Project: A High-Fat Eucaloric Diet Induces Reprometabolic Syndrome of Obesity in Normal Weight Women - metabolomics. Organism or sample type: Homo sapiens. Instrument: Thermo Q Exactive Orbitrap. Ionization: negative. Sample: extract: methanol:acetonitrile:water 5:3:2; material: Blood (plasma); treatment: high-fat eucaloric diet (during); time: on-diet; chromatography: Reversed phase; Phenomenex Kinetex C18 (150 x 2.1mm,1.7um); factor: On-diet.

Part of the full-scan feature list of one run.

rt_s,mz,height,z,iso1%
120,281.140,4.5e4,-,-
121,270.208,1.7e5,-,-
121,299.198,6.5e4,-,-
121,431.247,5.6e4,-,-
121,286.203,4.9e4,-,-
121,211.127,1.2e5,-,-
121,646.335,8.1e4,-,-
121,102.018,3.5e4,-,-
122,478.295,2.4e5,1,27
122,209.118,2.1e5,-,-
122,343.213,1.0e5,-,-
122,305.180,5.4e4,-,-
122,433.237,5.1e4,-,-
122,160.935,4.8e4,-,-
122,262.976,5.6e4,-,-
122,192.077,3.8e4,-,-
122,269.176,6.8e4,-,-
122,298.047,4.7e4,-,-
122,158.071,4.0e4,-,-
122,99.044,3.6e4,-,-
122,112.050,3.6e4,-,-
123,153.091,2.6e5,-,-
123,215.165,2.4e5,-,-
123,297.047,2.2e5,-,-
123,313.120,1.3e5,-,-
123,191.107,1.2e5,-,-
123,331.192,1.1e5,-,-
123,319.195,5.4e4,-,-
123,315.058,5.3e4,-,-
123,281.176,3.9e4,-,-
123,268.192,4.6e4,-,-
123,271.155,4.0e4,-,-
123,213.149,1.9e5,-,-
123,215.051,1.6e5,-,-
123,125.096,7.8e4,-,-
123,291.161,5.7e4,-,-
124,505.106,5.2e4,-,-
124,507.158,5.0e4,-,-
124,421.263,1.0e5,-,-
124,612.331,5.9e4,-,-
124,359.119,5.6e4,-,-
124,666.399,5.0e4,-,-
124,299.187,7.1e4,-,-
124,552.331,5.9e4,-,-
124,448.167,5.2e4,-,-
124,717.528,4.6e4,-,-
124,932.564,4.1e4,-,-
124,747.567,3.3e4,-,-
125,776.545,3.7e5,1,50
125,802.561,2.7e5,-,-
125,778.559,2.6e5,-,-
125,503.109,2.4e5,1,40
125,224.027,2.3e5,-,-
125,285.066,2.0e5,-,-
125,225.025,1.6e5,-,-
125,311.118,1.6e5,-,-
125,421.148,1.3e5,-,-
125,827.565,1.1e5,-,-
125,445.193,9.2e4,-,-
125,91.021,9.0e4,-,-
125,372.140,8.4e4,-,-
125,521.119,6.3e4,-,-
125,626.347,6.0e4,-,-
125,422.257,5.3e4,-,-
125,94.509,4.7e4,-,-
125,237.150,4.2e4,-,-
125,538.316,4.2e4,-,-
125,286.203,1.7e5,-,-
125,271.192,1.4e5,-,-
125,226.181,7.3e4,-,-
125,272.187,5.6e4,-,-
125,417.232,5.2e4,-,-
125,470.188,4.8e4,-,-
125,297.280,4.7e4,-,-
125,487.198,4.2e4,-,-
125,436.283,4.1e4,-,-
125,112.986,3.9e4,-,-
126,465.305,3.1e5,1,36
126,371.139,4.1e5,-,-
126,580.363,3.7e5,1,29
126,419.152,3.2e5,1,26
126,566.347,2.8e5,1,32
126,359.263,2.6e5,-,-
126,155.107,8.7e4,-,-
126,164.950,7.7e4,-,-
126,379.198,6.3e4,-,-
126,446.140,5.7e4,-,-
126,277.145,1.4e5,-,-
126,524.279,7.4e4,-,-
126,579.226,6.2e4,-,-
126,283.211,6.1e4,-,-
126,197.191,3.5e4,-,-
127,167.107,1.6e5,-,-
127,373.135,4.1e4,-,-
127,295.228,3.8e4,-,-
127,404.256,7.3e4,-,-
127,479.321,5.8e4,-,-
127,360.266,5.8e4,-,-
127,282.208,3.4e5,-,-
127,417.268,3.3e5,-,-
127,804.576,1.5e5,1,52
127,385.171,1.3e5,-,-
127,842.590,1.1e5,-,-
127,425.131,1.1e5,-,-
127,407.283,8.0e4,-,-
127,90.008,6.6e4,-,-
127,248.961,6.2e4,-,-
127,501.111,5.5e4,-,-
127,112.986,5.1e4,-,-
127,151.062,5.0e4,-,-
127,357.229,5.0e4,-,-
127,845.611,3.9e4,-,-
128,193.123,4.0e5,1,14
128,219.102,7.4e4,-,-
128,319.177,5.5e4,-,-
128,187.098,5.0e4,-,-
128,793.580,1.9e5,-,-
128,493.336,1.6e5,1,41
128,215.010,7.4e4,-,-
128,918.548,5.3e4,-,-
128,384.177,3.2e5,-,-
128,309.208,2.4e5,-,-
128,826.562,2.0e5,-,-
128,469.193,1.1e5,-,-
128,448.174,1.0e5,-,-
128,435.279,9.0e4,-,-
128,853.576,7.7e4,-,-
128,347.226,4.9e4,-,-
128,233.155,4.8e4,-,-
129,403.253,2.9e5,-,-
129,353.184,6.1e4,-,-
129,72.992,6.0e4,-,-
129,367.199,7.2e4,-,-
129,371.066,6.4e4,-,-
129,297.207,5.9e4,-,-
129,367.171,5.4e4,-,-
129,468.191,3.8e5,-,-
129,459.203,3.8e5,1,26
129,211.134,3.1e5,-,-
129,497.168,6.6e4,-,-
129,437.291,5.7e4,-,-
129,451.307,5.0e4,-,-
129,311.014,4.7e4,-,-
129,371.226,4.6e4,-,-
129,470.192,4.1e4,-,-
130,119.034,4.1e5,-,-
130,791.565,3.0e5,-,-
130,229.181,2.9e5,-,-
130,817.581,1.9e5,-,-
130,433.152,1.7e5,-,-
130,283.109,1.6e5,-,-
130,841.580,1.4e5,-,-
130,803.565,1.3e5,-,-
130,877.580,1.0e5,1,44
130,463.329,9.9e4,-,-
130,213.186,7.9e4,-,-
130,96.066,7.5e4,-,-
130,405.250,7.0e4,-,-
130,828.574,6.3e4,-,-
130,765.550,5.9e4,-,-
130,377.273,5.1e4,-,-
130,285.207,2.3e5,-,-
130,487.419,1.4e5,-,-
130,357.247,1.4e5,-,-
130,225.110,1.3e5,-,-
130,418.271,8.9e4,-,-
130,481.266,8.2e4,-,-
130,467.208,6.8e4,-,-
130,329.234,6.3e4,-,-
130,450.296,6.0e4,-,-
130,361.242,5.2e4,-,-
130,647.206,3.6e4,-,-
130,371.244,8.2e4,-,-
130,339.236,6.9e4,-,-
130,327.218,5.9e4,-,-
130,135.019,5.4e4,-,-
130,151.070,4.5e4,-,-
130,932.564,4.2e4,-,-
131,840.577,3.0e5,-,-
131,890.593,2.6e5,-,-
131,764.546,1.3e5,-,-
131,867.592,1.0e5,-,-
131,448.168,6.0e4,-,-
131,513.238,5.4e4,-,-
131,434.153,4.8e4,-,-
131,96.177,4.1e4,-,-
131,816.577,3.9e5,-,-
131,844.608,8.5e4,-,-
131,445.369,7.7e4,-,-
131,428.874,7.6e4,-,-
131,821.611,5.7e4,-,-
131,91.020,1.9e5,-,-
131,431.177,1.2e5,-,-
131,225.149,1.0e5,-,-
132,91.021,4.1e5,-,-
132,297.047,1.9e5,-,-
132,253.181,1.3e5,-,-
132,90.008,2.3e5,-,-
132,359.084,1.1e5,-,-
132,257.212,9.1e4,-,-
132,389.282,3.8e4,-,-
133,866.586,3.4e5,-,-
133,818.592,2.3e5,-,-
133,876.577,1.9e5,-,-
133,891.596,1.6e5,1,47
133,411.385,1.3e5,-,-
133,820.607,1.1e5,-,-
133,505.160,9.0e4,-,-
133,830.593,6.6e4,-,-
133,701.534,5.5e4,-,-
133,504.164,2.0e5,-,-
133,255.100,1.2e5,-,-
133,354.203,1.1e5,-,-
133,202.109,1.0e5,-,-
133,545.264,1.1e5,-,-
134,792.577,4.2e5,-,-
134,257.176,3.3e5,-,-
134,241.181,2.4e5,-,-
134,315.254,9.7e4,-,-
134,175.062,4.1e5,-,-
134,213.089,4.0e5,-,-
134,135.066,3.9e5,-,-
134,96.055,3.9e5,-,-
134,185.083,3.7e5,-,-
134,225.089,3.6e5,-,-
134,212.094,3.5e5,-,-
134,174.078,3.4e5,-,-
134,104.024,3.3e5,-,-
134,188.093,3.2e5,-,-
134,183.067,2.7e5,-,-
134,210.078,2.7e5,-,-
134,90.008,2.7e5,-,-
134,156.056,2.5e5,-,-
134,160.051,2.4e5,-,-
134,158.071,2.3e5,-,-
134,202.073,2.2e5,-,-
134,162.078,2.1e5,-,-
134,169.051,2.1e5,-,-
134,216.089,2.0e5,-,-
134,173.046,2.0e5,-,-
134,135.055,2.0e5,-,-
134,196.062,1.7e5,-,-
134,204.089,1.7e5,-,-
134,149.082,1.6e5,-,-
134,180.077,1.5e5,-,-
134,252.100,1.5e5,-,-
134,112.050,1.3e5,-,-
134,794.575,9.8e4,-,-
134,467.252,8.7e4,-,-
134,254.116,8.0e4,-,-
134,139.061,7.9e4,-,-
134,453.323,6.9e4,-,-
134,612.407,6.7e4,-,-
134,151.070,6.6e4,-,-
134,345.283,6.1e4,-,-
134,168.077,5.7e4,-,-
134,169.061,5.1e4,-,-
134,125.071,4.7e4,-,-
135,160.062,2.6e5,-,-
135,307.194,2.2e5,-,-
135,187.062,2.2e5,-,-
135,191.093,2.1e5,-,-
135,449.295,2.0e5,1,37
135,201.089,1.9e5,-,-
135,437.291,1.6e5,-,-
135,266.116,1.5e5,-,-
135,477.344,1.4e5,-,-
135,451.307,1.2e5,-,-
135,501.435,1.2e5,-,-
135,299.223,1.2e5,-,-
135,251.105,1.1e5,-,-
135,253.142,9.1e4,-,-
135,617.483,8.9e4,-,-
135,170.072,8.6e4,-,-
135,94.028,8.1e4,-,-
135,406.308,8.1e4,-,-
135,264.101,7.9e4,-,-
135,579.412,7.8e4,-,-
135,172.051,7.5e4,-,-
135,149.054,7.2e4,-,-
135,190.062,7.0e4,-,-
135,239.126,1.4e5,-,-
135,313.182,8.0e4,-,-
135,381.196,5.6e4,-,-
135,647.206,4.8e4,-,-
135,728.552,6.3e4,-,-
136,405.305,3.4e5,-,-
136,227.201,1.9e5,-,-
136,255.197,1.8e5,-,-
136,295.228,1.3e5,-,-
136,237.150,1.2e5,-,-
136,421.300,9.5e4,-,-
136,531.249,9.1e4,-,-
136,717.528,7.9e4,-,-
136,343.171,7.8e4,-,-
136,653.359,6.7e4,-,-
136,745.558,6.6e4,-,-
136,221.155,5.4e4,-,-
136,702.597,5.2e4,-,-
136,389.275,4.2e5,1,26
136,367.214,4.1e5,1,22
136,271.228,3.3e5,1,26
136,611.406,1.5e5,-,-
136,343.268,8.0e4,-,-
137,253.181,7.8e4,-,-
137,203.057,6.4e4,-,-
137,420.288,5.7e4,-,-
137,129.029,4.5e4,-,-
137,243.197,2.5e5,1,18
137,431.319,9.9e4,-,-
137,190.061,6.4e4,-,-
137,451.292,5.0e4,-,-
138,90.008,3.1e5,-,-
138,819.596,1.0e5,-,-
138,158.035,7.7e4,-,-
138,123.030,7.3e4,-,-
138,93.027,6.2e4,-,-
138,94.028,5.9e4,-,-
138,805.581,5.5e4,-,-
138,217.084,5.1e4,-,-
138,267.197,6.1e4,-,-
138,91.002,5.3e4,-,-
138,103.039,3.9e4,-,-
138,233.155,2.9e5,-,-
138,213.078,5.1e4,-,-
139,313.239,3.0e5,1,25
139,429.301,2.9e5,-,-
139,341.174,2.2e5,-,-
139,387.098,1.7e5,-,-
139,549.290,1.2e5,-,-
139,489.323,8.9e4,-,-
139,528.256,6.4e4,-,-
139,677.450,6.3e4,-,-
139,166.040,3.1e5,-,-
139,149.008,1.9e5,-,-
139,701.535,6.1e4,-,-
139,375.274,5.3e4,-,-
139,453.239,4.1e4,-,-
139,340.204,5.9e4,-,-
139,298.247,5.5e4,-,-
139,474.388,5.2e4,-,-
139,745.559,5.0e4,-,-
140,472.260,6.2e4,-,-
141,223.170,3.2e5,-,-
141,139.061,6.1e4,-,-
141,418.343,5.3e4,-,-
141,439.256,5.2e4,-,-
141,156.056,4.3e5,-,-
141,228.089,2.0e5,-,-
141,242.105,1.4e5,-,-
141,160.087,1.2e5,-,-
141,217.073,1.1e5,-,-
141,268.132,1.0e5,-,-
141,173.065,9.6e4,-,-
141,141.066,9.4e4,-,-
141,145.059,9.4e4,-,-
141,238.110,8.7e4,-,-
141,283.228,8.7e4,-,-
141,292.132,8.0e4,-,-
141,207.088,7.9e4,-,-
141,226.073,7.9e4,-,-
141,226.092,7.6e4,-,-
141,240.089,7.5e4,-,-
141,263.105,7.2e4,-,-
141,137.054,7.1e4,-,-
141,197.058,6.6e4,-,-
141,168.077,6.3e4,-,-
141,258.100,6.2e4,-,-
141,353.209,9.7e4,-,-
141,545.210,7.4e4,-,-
142,214.092,9.1e4,-,-
142,265.121,8.8e4,-,-
142,178.073,8.2e4,-,-
142,236.094,6.8e4,-,-
142,119.048,6.6e4,-,-
142,192.088,6.2e4,-,-
142,139.070,5.3e4,-,-
142,77.013,5.3e4,-,-
142,172.070,1.7e5,-,-
142,521.259,1.4e5,-,-
142,587.239,8.7e4,-,-
142,249.089,8.3e4,-,-
142,190.109,7.9e4,-,-
142,551.363,7.1e4,-,-
142,781.520,5.9e4,-,-
142,250.145,4.3e5,-,-
142,467.233,3.0e5,1,36
142,509.261,1.5e5,1,44
142,467.322,7.9e4,-,-
142,528.256,7.8e4,-,-
142,158.035,7.7e4,-,-
142,305.127,7.5e4,-,-
142,717.528,7.2e4,-,-
142,657.336,6.8e4,-,-
142,245.116,6.1e4,-,-
142,339.236,5.8e4,-,-
142,84.020,5.4e4,-,-
142,201.906,5.3e4,-,-
142,752.559,5.0e4,-,-
142,375.314,4.6e4,-,-
